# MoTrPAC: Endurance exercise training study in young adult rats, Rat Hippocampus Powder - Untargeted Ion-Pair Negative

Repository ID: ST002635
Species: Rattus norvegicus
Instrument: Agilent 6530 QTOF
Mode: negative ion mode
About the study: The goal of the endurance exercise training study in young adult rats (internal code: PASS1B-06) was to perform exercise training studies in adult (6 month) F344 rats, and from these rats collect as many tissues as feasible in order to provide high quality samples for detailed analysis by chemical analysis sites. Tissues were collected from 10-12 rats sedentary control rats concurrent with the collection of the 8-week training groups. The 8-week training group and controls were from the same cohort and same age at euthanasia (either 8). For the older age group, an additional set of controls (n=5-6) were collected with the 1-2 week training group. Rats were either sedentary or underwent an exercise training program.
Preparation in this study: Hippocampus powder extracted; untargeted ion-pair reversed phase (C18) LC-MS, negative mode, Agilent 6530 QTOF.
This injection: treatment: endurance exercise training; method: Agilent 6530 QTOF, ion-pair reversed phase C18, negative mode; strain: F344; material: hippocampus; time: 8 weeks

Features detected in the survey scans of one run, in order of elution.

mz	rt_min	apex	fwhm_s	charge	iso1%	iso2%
1016.097	9.45	2.2e3	8	1	41	27
755.109	9.45	2.1e3	7	1	32	-
732.068	9.45	2.1e3	6	-	-	-
841.060	9.45	1.8e3	8	1	31	-
582.054	9.45	1.2e3	10	-	-	-
847.067	9.45	1.1e3	5	-	-	-
742.116	9.46	3.0e3	6	1	28	-
931.162	9.46	2.2e3	6	1	45	-
953.135	9.46	2.2e3	10	-	-	-
1038.084	9.46	1.5e3	8	1	59	-
1044.097	9.46	1.4e3	10	-	-	-
580.057	9.48	2.3e3	8	-	-	-
284.090	9.48	1.8e3	4	-	-	-
546.106	9.48	1.3e3	10	-	-	-
521.106	9.50	4.1e3	11	1	29	-
499.130	9.50	3.3e3	6	-	-	-
543.087	9.50	2.2e3	8	1	57	-
718.142	9.50	1.9e3	5	-	-	-
505.062	9.50	1.7e3	8	-	-	-
759.113	9.50	1.5e3	8	1	52	-
915.171	9.50	1.4e3	6	-	-	-
114.020	9.50	1.1e3	8	-	-	-
1095.043	9.51	5.3e3	11	1	24	-
387.044	9.51	3.6e3	10	1	19	-
507.140	9.51	2.9e3	7	1	25	-
740.117	9.51	1.8e3	7	1	60	-
937.149	9.51	1.7e3	5	1	46	-
710.041	9.51	1.7e3	6	-	-	-
907.072	9.51	1.6e3	5	-	-	-
688.058	9.51	1.4e3	6	-	-	-
491.029	9.51	1.3e3	7	-	-	-
831.077	9.51	1.1e3	7	-	-	-
1004.116	9.53	4.0e3	5	1	40	-
415.035	9.53	3.5e3	8	-	-	-
1028.106	9.53	3.4e3	6	1	39	-
1000.108	9.53	3.2e3	6	1	48	-
976.114	9.53	2.3e3	9	-	-	-
1026.100	9.53	1.9e3	5	1	49	-
88.041	9.53	1.4e3	14	-	-	-
935.141	9.53	1.3e3	5	-	-	-
306.076	9.53	1.2e3	7	-	-	-
821.050	9.53	1.1e3	7	-	-	-
708.105	9.55	3.0e3	6	-	-	-
1177.154	9.55	2.9e3	5	-	-	-
435.120	9.55	2.7e3	6	1	30	-
481.050	9.55	1.4e3	5	-	-	-
905.129	9.55	1.4e3	13	-	-	-
998.098	9.55	1.2e3	12	-	-	-
456.048	9.56	5.1e3	7	-	-	-
653.078	9.56	2.8e3	5	-	-	-
612.064	9.56	2.1e3	8	-	-	-
478.030	9.56	2.1e3	5	-	-	-
673.053	9.56	1.6e3	5	-	-	-
385.086	9.56	1.4e3	7	-	-	-
825.068	9.56	1.3e3	4	-	-	-
450.032	9.56	1.1e3	7	-	-	-
984.990	9.56	1.1e3	5	-	-	-
409.021	9.56	1.1e3	8	-	-	-
610.057	9.58	2.4e3	5	-	-	-
675.061	9.58	1.6e3	5	-	-	-
742.045	9.58	1.5e3	4	-	-	-
415.096	9.58	1.4e3	5	-	-	-
618.086	9.58	1.4e3	5	-	-	-
629.097	9.58	1.3e3	7	-	-	-
397.088	9.60	1.3e3	5	-	-	-
200.056	9.60	1.2e3	6	-	-	-
697.045	9.60	1.1e3	7	-	-	-
392.115	9.61	2.7e3	7	-	-	-
1169.125	9.61	1.4e3	4	1	34	40
1147.147	9.61	1.3e3	4	1	54	-
259.018	9.61	1.3e3	4	-	-	-
755.094	9.63	4.8e3	5	1	29	-
777.076	9.63	4.0e3	5	1	18	-
659.112	9.63	2.1e3	7	-	-	-
146.966	9.63	1.2e3	10	-	-	-
834.088	9.65	5.3e3	5	1	27	-
788.067	9.65	4.3e3	5	1	54	-
856.071	9.65	4.0e3	5	1	24	-
1183.081	9.65	3.6e3	3	1	40	-
1084.089	9.65	2.9e3	4	1	36	-
878.050	9.65	2.8e3	5	-	-	-
810.051	9.65	2.3e3	4	-	-	-
961.086	9.65	2.1e3	6	-	-	-
662.048	9.65	2.0e3	5	-	-	-
963.152	9.65	2.0e3	5	-	-	-
1155.083	9.65	1.5e3	5	-	-	-
547.002	9.65	1.4e3	6	-	-	-
1177.068	9.65	1.3e3	4	-	-	-
900.031	9.65	1.3e3	7	-	-	-
927.107	9.65	1.1e3	12	1	63	-
207.015	9.66	3.3e3	6	-	-	-
917.126	9.66	2.2e3	5	1	25	-
939.107	9.66	1.8e3	5	-	-	-
709.032	9.66	1.5e3	6	-	-	-
832.033	9.66	1.1e3	5	1	52	-
985.029	9.66	1.1e3	4	-	-	-
1108.093	9.68	5.0e3	5	1	39	22
1045.053	9.68	4.9e3	6	1	42	-
718.041	9.68	3.8e3	5	1	32	-
1130.073	9.68	3.7e3	5	1	42	23
682.129	9.68	2.7e3	13	-	-	-
968.043	9.68	2.7e3	8	-	-	-
135.030	9.68	2.4e3	7	-	-	-
1067.034	9.68	1.7e3	6	-	-	-
740.022	9.68	1.6e3	7	-	-	-
1152.051	9.68	1.6e3	5	-	-	-
990.025	9.68	1.4e3	4	-	-	-
275.017	9.68	1.4e3	7	-	-	-
694.003	9.68	1.3e3	4	-	-	-
801.076	9.70	3.3e3	5	1	37	-
962.070	9.70	2.4e3	6	1	65	24
138.971	9.70	2.3e3	5	-	-	-
672.019	9.70	2.2e3	5	-	-	-
639.047	9.70	1.8e3	9	1	31	-
929.006	9.71	4.9e3	6	1	32	15
464.000	9.71	4.1e3	6	-	-	-
526.995	9.71	3.4e3	6	-	-	-
950.988	9.71	2.1e3	5	-	-	-
160.045	9.71	2.0e3	5	-	-	-
548.978	9.71	2.0e3	6	-	-	-
479.969	9.71	1.2e3	6	-	-	-
1006.033	9.71	1.1e3	5	-	-	-
845.041	9.71	1.1e3	5	-	-	-
661.025	9.71	1.1e3	6	-	-	-
868.002	9.73	4.6e3	5	-	-	-
678.097	9.73	2.9e3	6	1	32	-
889.984	9.73	2.1e3	5	-	-	-
357.074	9.73	1.5e3	4	-	-	-
191.019	9.73	1.5e3	8	-	-	-
790.078	9.73	1.4e3	7	-	-	-
184.986	9.75	2.2e3	6	-	-	-
649.993	9.75	1.5e3	5	-	-	-
424.977	9.75	1.4e3	4	-	-	-
588.987	9.75	1.3e3	4	-	-	-
61.989	9.76	5.0e3	9	-	-	-
59.015	9.76	2.3e3	7	-	-	-
369.275	9.76	1.7e3	7	-	-	-
137.037	9.76	1.5e3	3	-	-	-
694.127	9.76	1.3e3	6	-	-	-
306.076	9.78	4.3e3	6	-	-	-
1185.091	9.78	3.7e3	5	1	57	20
827.045	9.78	2.5e3	7	-	-	-
928.064	9.78	2.1e3	4	-	-	-
529.121	9.78	2.0e3	5	-	-	-
539.985	9.78	2.0e3	6	-	-	-
708.142	9.78	1.5e3	7	-	-	-
884.002	9.80	1.9e3	5	-	-	-
959.984	9.81	3.8e3	5	1	32	-
1180.030	9.81	1.3e3	5	-	-	-
882.033	9.83	4.1e3	4	-	-	-
806.049	9.83	3.5e3	4	-	-	-
904.017	9.83	2.9e3	4	-	-	-
1129.122	9.83	1.4e3	5	-	-	-
1068.120	9.83	1.1e3	6	-	-	-
696.143	9.85	4.3e3	9	1	33	-
1107.141	9.85	4.3e3	5	1	35	-
1146.048	9.85	4.2e3	3	1	35	21
1125.065	9.85	3.1e3	4	-	-	-
1104.045	9.85	1.9e3	5	-	-	-
771.078	9.85	1.8e3	4	-	-	-
768.099	9.85	1.7e3	4	1	43	-
1048.078	9.86	4.6e3	4	1	38	-
798.935	9.86	3.4e3	4	-	-	-
820.919	9.86	2.0e3	5	-	-	-
458.941	9.86	1.6e3	4	-	-	-
847.138	9.86	1.3e3	5	-	-	-
1045.140	9.86	1.3e3	4	-	-	-
1043.065	9.86	1.1e3	5	-	-	-
722.950	9.88	4.7e3	6	-	-	-
782.016	9.88	3.4e3	9	1	29	-
641.204	9.88	2.7e3	6	-	-	-
523.991	9.88	2.6e3	10	-	-	-
436.957	9.88	2.2e3	5	-	-	-
885.969	9.88	1.9e3	5	-	-	-
1084.928	9.88	1.6e3	4	-	-	-
1169.093	9.88	1.4e3	8	-	-	-
716.935	9.88	1.3e3	7	-	-	-
907.956	9.88	1.1e3	12	-	-	-
744.932	9.88	1.1e3	6	-	-	-
1113.129	9.90	4.2e3	7	1	40	17
720.012	9.90	4.1e3	6	-	-	-
1056.930	9.90	1.7e3	5	-	-	-
912.075	9.91	2.5e3	6	-	-	-
1143.973	9.91	2.1e3	8	-	-	-
685.004	9.91	2.1e3	5	-	-	-
612.011	9.91	1.4e3	10	-	-	-
1165.949	9.91	1.2e3	6	-	-	-
1160.522	9.91	1.1e3	4	-	-	-
781.037	9.93	3.6e3	7	-	-	-
868.070	9.93	3.1e3	6	-	-	-
999.109	9.93	2.9e3	6	1	36	-
1136.025	9.93	2.8e3	5	-	-	-
681.073	9.93	2.5e3	8	-	-	-
1070.973	9.93	2.5e3	8	1	43	-
772.040	9.93	2.3e3	8	-	-	-
441.042	9.93	2.3e3	7	-	-	-
807.046	9.93	2.2e3	7	-	-	-
905.963	9.93	1.8e3	6	1	53	-
826.039	9.93	1.7e3	6	-	-	-
360.972	9.93	1.5e3	8	-	-	-
542.071	9.93	1.1e3	7	-	-	-
809.982	9.94	4.9e3	8	1	26	-
1158.007	9.94	4.6e3	6	1	27	-
869.049	9.94	2.7e3	8	1	35	-
1171.960	9.94	2.3e3	11	1	29	26
803.973	9.94	1.9e3	7	-	-	-
739.006	9.94	1.4e3	6	-	-	-
897.015	9.96	5.0e3	7	1	31	-
1088.004	9.96	4.9e3	5	1	35	-
693.000	9.96	4.2e3	5	-	-	-
818.010	9.96	3.6e3	6	1	28	-
530.007	9.96	2.7e3	7	-	-	-
1120.028	9.96	2.4e3	5	-	-	-
690.985	9.96	2.4e3	4	-	-	-
532.982	9.96	2.2e3	12	-	-	-
1022.952	9.96	2.1e3	5	-	-	-
893.897	9.96	1.8e3	5	-	-	-
831.966	9.96	1.7e3	7	-	-	-
980.930	9.96	1.4e3	7	-	-	-
891.015	9.96	1.3e3	9	-	-	-
891.897	9.96	1.1e3	6	-	-	-
1175.037	9.98	4.4e3	5	1	39	-
1197.020	9.98	3.9e3	6	1	38	-
682.956	9.98	2.6e3	6	-	-	-
674.988	9.98	2.6e3	5	-	-	-
1142.011	9.98	2.5e3	6	1	39	-
791.972	9.98	2.5e3	4	-	-	-
730.978	9.98	2.3e3	7	-	-	-
802.015	9.98	2.2e3	5	-	-	-
918.995	9.98	1.8e3	6	-	-	-
642.962	9.98	1.6e3	5	-	-	-
773.080	9.98	1.4e3	8	-	-	-
912.987	9.98	1.3e3	5	-	-	-
1179.989	9.98	1.3e3	5	-	-	-
1118.012	9.98	1.2e3	6	-	-	-
513.005	9.99	2.0e3	7	-	-	-
670.961	9.99	2.0e3	7	-	-	-
540.055	9.99	1.4e3	12	-	-	-
353.005	9.99	1.2e3	4	-	-	-
1091.976	9.99	1.2e3	4	-	-	-
1023.988	9.99	1.1e3	7	-	-	-
405.028	10.01	3.6e3	5	-	-	-
518.086	10.01	2.5e3	5	-	-	-
552.997	10.01	1.4e3	6	-	-	-
674.083	10.01	1.3e3	9	-	-	-
485.101	10.03	1.5e3	10	-	-	-
662.155	10.08	4.2e3	6	1	28	-
604.107	10.08	2.9e3	6	1	50	25
720.143	10.08	1.6e3	9	1	29	-
761.580	10.09	1.1e3	15	1	51	-
957.969	10.11	3.8e3	5	-	-	-
1051.946	10.11	3.3e3	6	-	-	-
1062.016	10.11	3.1e3	4	-	-	-
966.002	10.11	2.3e3	6	-	-	-
805.986	10.11	2.2e3	5	-	-	-
916.212	10.11	2.1e3	6	1	42	35
996.009	10.11	1.6e3	4	-	-	-
1064.991	10.11	1.1e3	7	-	-	-
611.145	10.13	2.9e3	32	-	-	-
803.838	10.14	1.7e3	8	-	-	-
124.984	10.16	1.3e3	9	-	-	-
360.087	10.16	1.1e3	6	-	-	-
744.931	10.18	1.4e3	6	-	-	-
426.113	10.18	1.3e3	9	-	-	-
404.132	10.19	4.7e3	5	1	34	-
700.966	10.19	4.4e3	6	1	15	-
867.967	10.19	2.3e3	7	1	29	-
766.105	10.19	1.9e3	7	-	-	-
889.947	10.19	1.4e3	10	-	-	-
1040.963	10.19	1.4e3	5	-	-	-
1062.947	10.19	1.4e3	5	-	-	-
911.931	10.19	1.3e3	7	-	-	-
390.115	10.19	1.2e3	6	-	-	-
845.983	10.21	2.5e3	7	-	-	-
722.950	10.21	2.4e3	5	-	-	-
338.989	10.21	2.2e3	8	-	-	-
744.127	10.21	2.1e3	5	-	-	-
689.023	10.21	1.7e3	6	-	-	-
527.971	10.23	2.8e3	16	-	-	-
59.015	10.23	2.1e3	20	-	-	-
711.003	10.23	1.6e3	5	-	-	-
762.168	10.24	2.1e3	7	-	-	-
726.172	10.26	2.3e3	6	1	35	-
542.096	10.26	1.6e3	4	-	-	-
384.046	10.26	1.1e3	5	-	-	-
435.138	10.28	5.0e3	5	-	-	-
302.043	10.28	3.5e3	6	1	26	-
457.120	10.28	3.3e3	4	-	-	-
299.069	10.28	3.2e3	6	-	-	-
444.070	10.28	2.6e3	6	-	-	-
387.023	10.28	1.9e3	7	-	-	-
381.072	10.28	1.8e3	5	-	-	-
463.075	10.28	1.6e3	5	-	-	-
784.065	10.28	1.2e3	7	-	-	-
466.050	10.29	1.4e3	6	-	-	-
469.028	10.29	1.3e3	7	-	-	-
909.377	10.31	3.0e3	6	1	61	-
130.944	10.31	1.5e3	10	-	-	-
551.027	10.31	1.4e3	5	-	-	-
612.947	10.31	1.1e3	11	-	-	-
443.250	10.33	1.6e3	4	-	-	-
955.976	10.33	1.3e3	10	-	-	-
346.055	10.34	1.3e3	15	-	-	-
572.218	10.36	2.8e3	4	1	21	-
683.164	10.36	2.0e3	10	-	-	-
752.096	10.38	3.9e3	7	1	25	-
854.043	10.38	2.7e3	7	-	-	-
1043.157	10.38	2.4e3	7	1	49	-
271.058	10.38	1.8e3	4	-	-	-
717.085	10.38	1.6e3	9	-	-	-
748.156	10.38	1.6e3	10	-	-	-
432.024	10.38	1.4e3	8	-	-	-
70.161	10.38	1.4e3	8	-	-	-
774.076	10.38	1.3e3	10	-	-	-
650.147	10.39	5.1e3	6	-	-	-
289.069	10.39	5.0e3	5	-	-	-
695.102	10.39	4.8e3	9	1	31	-
1078.168	10.39	4.3e3	6	1	38	-
941.212	10.39	4.2e3	5	1	41	-
730.113	10.39	3.6e3	6	1	37	-
637.122	10.39	3.5e3	4	-	-	-
963.197	10.39	3.2e3	4	1	40	-
991.137	10.39	2.8e3	6	1	36	-
401.055	10.39	2.2e3	6	-	-	-
643.080	10.39	2.1e3	5	-	-	-
1166.459	10.39	2.0e3	6	1	65	-
1100.148	10.39	1.7e3	6	-	-	-
1094.160	10.39	1.6e3	6	1	46	-
771.098	10.39	1.6e3	4	-	-	-
768.092	10.39	1.5e3	6	-	-	-
1037.149	10.39	1.5e3	7	1	35	-
1158.132	10.41	5.2e3	6	1	37	-
146.046	10.41	4.7e3	6	-	-	-
96.010	10.41	4.6e3	5	-	-	-
933.246	10.41	4.1e3	4	1	38	-
1075.185	10.41	4.0e3	6	1	38	-
848.056	10.41	3.7e3	7	1	37	20
727.132	10.41	3.5e3	5	1	52	-
128.035	10.41	3.4e3	5	-	-	-
1056.184	10.41	3.3e3	6	1	55	-
665.063	10.41	3.2e3	7	-	-	-
1015.162	10.41	3.0e3	6	1	49	-
689.090	10.41	2.5e3	6	-	-	-
1188.441	10.41	2.4e3	6	-	-	-
95.255	10.41	2.4e3	5	-	-	-
68.413	10.41	2.3e3	7	-	-	-
226.036	10.41	2.3e3	3	-	-	-
976.217	10.41	1.9e3	5	-	-	-
1097.168	10.41	1.9e3	6	-	-	-
95.446	10.41	1.8e3	6	-	-	-
550.110	10.41	1.7e3	5	-	-	-
1072.178	10.41	1.7e3	6	-	-	-
423.039	10.41	1.5e3	8	-	-	-
672.130	10.41	1.4e3	7	-	-	-
1053.201	10.41	1.4e3	6	-	-	-
937.213	10.41	1.2e3	5	-	-	-
511.055	10.41	1.2e3	7	-	-	-
97.354	10.41	1.1e3	6	-	-	-
68.163	10.43	5.2e3	6	-	-	-
749.114	10.43	4.5e3	6	1	32	-
68.080	10.43	3.6e3	7	-	-	-
1180.113	10.43	2.9e3	6	1	38	-
1174.127	10.43	2.6e3	7	1	58	-
95.350	10.43	2.1e3	5	-	-	-
790.169	10.43	2.0e3	4	1	43	-
182.046	10.43	1.6e3	5	-	-	-
95.159	10.43	1.6e3	6	-	-	-
407.069	10.43	1.6e3	6	-	-	-
67.997	10.43	1.5e3	6	-	-	-
68.495	10.43	1.5e3	7	-	-	-
1196.107	10.43	1.5e3	7	-	-	-
998.200	10.43	1.3e3	6	-	-	-
862.991	10.43	1.2e3	6	-	-	-
969.151	10.43	1.1e3	4	-	-	-
68.329	10.44	3.9e3	7	-	-	-
823.152	10.44	2.2e3	6	1	38	-
69.995	10.44	1.9e3	6	-	-	-
97.451	10.44	1.4e3	6	-	-	-
870.037	10.44	1.4e3	11	-	-	-
1013.175	10.46	4.3e3	5	1	34	-
70.079	10.46	1.8e3	7	-	-	-
69.911	10.46	1.3e3	8	-	-	-
1114.209	10.48	4.1e3	4	-	-	-
1136.192	10.48	2.3e3	4	1	53	-
1035.160	10.48	1.6e3	6	1	56	-
587.096	10.49	1.6e3	5	-	-	-
709.089	10.51	4.5e3	7	1	31	-
832.102	10.51	3.6e3	4	1	35	-
743.027	10.51	2.0e3	8	1	42	41
237.008	10.51	1.7e3	5	-	-	-
671.206	10.51	1.5e3	4	-	-	-
1150.176	10.51	1.4e3	6	-	-	-
1007.041	10.51	1.3e3	6	1	49	-
653.233	10.51	1.2e3	8	-	-	-
569.027	10.53	3.6e3	8	1	26	-
695.283	10.53	3.2e3	7	1	39	-
1194.143	10.53	2.0e3	7	-	-	-
693.189	10.53	1.9e3	5	-	-	-
1172.159	10.53	1.9e3	6	1	53	-
731.070	10.53	1.8e3	7	-	-	-
